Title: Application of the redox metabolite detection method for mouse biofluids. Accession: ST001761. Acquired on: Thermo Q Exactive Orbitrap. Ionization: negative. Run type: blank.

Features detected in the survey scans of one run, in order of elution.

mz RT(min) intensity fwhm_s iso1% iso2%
244.134 0.28 4.7e4 6 - -
329.187 0.28 4.5e4 6 - -
236.141 0.28 4.3e4 10 - -
311.161 0.28 4.2e4 7 - -
310.130 0.28 3.9e4 7 - -
240.114 0.28 3.5e4 4 - -
238.913 0.28 3.2e4 3 - -
402.178 0.28 2.9e4 6 - -
330.172 0.30 3.4e5 10 24 -
250.145 0.30 3.2e5 15 - -
168.082 0.30 1.3e5 12 - -
386.183 0.30 1.1e5 10 11 -
205.160 0.30 1.1e5 12 - -
263.148 0.30 1.1e5 7 - -
155.072 0.30 9.5e4 12 - -
300.120 0.30 7.5e4 10 - -
88.049 0.30 6.0e4 6 - -
160.077 0.30 5.0e4 10 - -
432.219 0.30 4.1e4 4 - -
233.021 0.30 3.8e4 4 - -
349.166 0.30 3.6e4 10 - -
389.077 0.30 3.4e4 12 - -
408.171 0.30 3.3e4 4 - -
396.027 0.32 3.6e4 4 - -
134.895 0.33 3.8e5 7 - -
337.050 0.33 2.1e5 6 13 -
275.129 0.33 1.0e5 10 - -
276.124 0.33 9.0e4 12 - -
297.153 0.33 7.3e4 12 - -
272.883 0.33 7.2e4 4 - -
316.891 0.33 6.5e4 6 - -
409.214 0.33 5.2e4 10 - -
298.130 0.33 4.6e4 12 - -
339.172 0.33 4.5e4 9 - -
390.157 0.33 4.3e4 6 - -
459.327 0.33 3.7e4 12 - -
243.088 0.33 3.7e4 9 - -
249.015 0.33 3.5e4 3 - -
407.220 0.33 3.5e4 6 - -
448.213 0.33 3.4e4 4 - -
374.045 0.33 3.3e4 6 - -
228.126 0.33 3.3e4 3 - -
305.213 0.33 3.2e4 3 - -
461.161 0.33 3.2e4 9 - -
345.154 0.33 3.1e4 3 - -
475.257 0.33 3.1e4 7 - -
257.240 0.33 3.0e4 3 - -
244.986 0.33 2.9e4 3 - -
262.151 0.35 3.8e5 3 - -
238.139 0.35 2.8e5 3 - -
250.151 0.35 2.4e5 3 5 -
328.179 0.35 6.2e4 4 - -
240.136 0.35 5.7e4 4 - -
166.046 0.38 2.9e5 7 - -
169.089 0.38 1.9e5 9 - -
134.950 0.38 1.8e5 12 - -
168.084 0.38 1.3e5 9 - -
197.989 0.38 1.2e5 9 - -
386.187 0.38 1.2e5 9 - -
132.059 0.38 1.0e5 9 - -
275.132 0.38 1.0e5 7 - -
134.074 0.38 1.0e5 9 - -
222.079 0.38 7.8e4 6 - -
314.164 0.38 6.5e4 7 - -
459.333 0.38 5.7e4 3 - -
390.160 0.38 4.6e4 7 - -
236.143 0.38 4.6e4 7 - -
264.126 0.38 3.8e4 7 - -
374.048 0.38 3.6e4 7 - -
317.893 0.38 3.3e4 7 - -
278.178 0.38 3.3e4 7 - -
365.180 0.38 2.9e4 7 - -
237.148 0.40 2.0e5 4 - -
263.153 0.40 7.5e4 4 - -
239.164 0.40 6.8e4 4 - -
237.112 0.40 3.0e5 3 - -
325.188 0.40 2.9e5 10 - -
311.172 0.40 2.5e5 10 - -
146.027 0.40 1.8e5 9 - -
145.125 0.40 1.8e5 9 - -
157.053 0.40 1.8e5 9 - -
133.068 0.40 1.7e5 9 - -
169.126 0.40 1.7e5 9 - -
120.058 0.40 1.6e5 9 - -
159.068 0.40 1.6e5 9 - -
159.947 0.40 1.5e5 10 - -
166.042 0.40 1.5e5 10 - -
213.189 0.40 1.5e5 9 - -
127.078 0.40 1.4e5 9 - -
185.084 0.40 1.4e5 9 - -
141.094 0.40 1.3e5 9 - -
172.145 0.40 1.3e5 9 - -
227.073 0.40 1.2e5 16 - -
316.894 0.40 1.1e5 9 - -
108.047 0.40 1.1e5 18 - -
155.073 0.40 9.3e4 9 - -
128.037 0.40 9.2e4 9 - -
265.167 0.40 9.0e4 9 - -
99.046 0.40 9.0e4 54 - -
328.020 0.40 8.7e4 7 - -
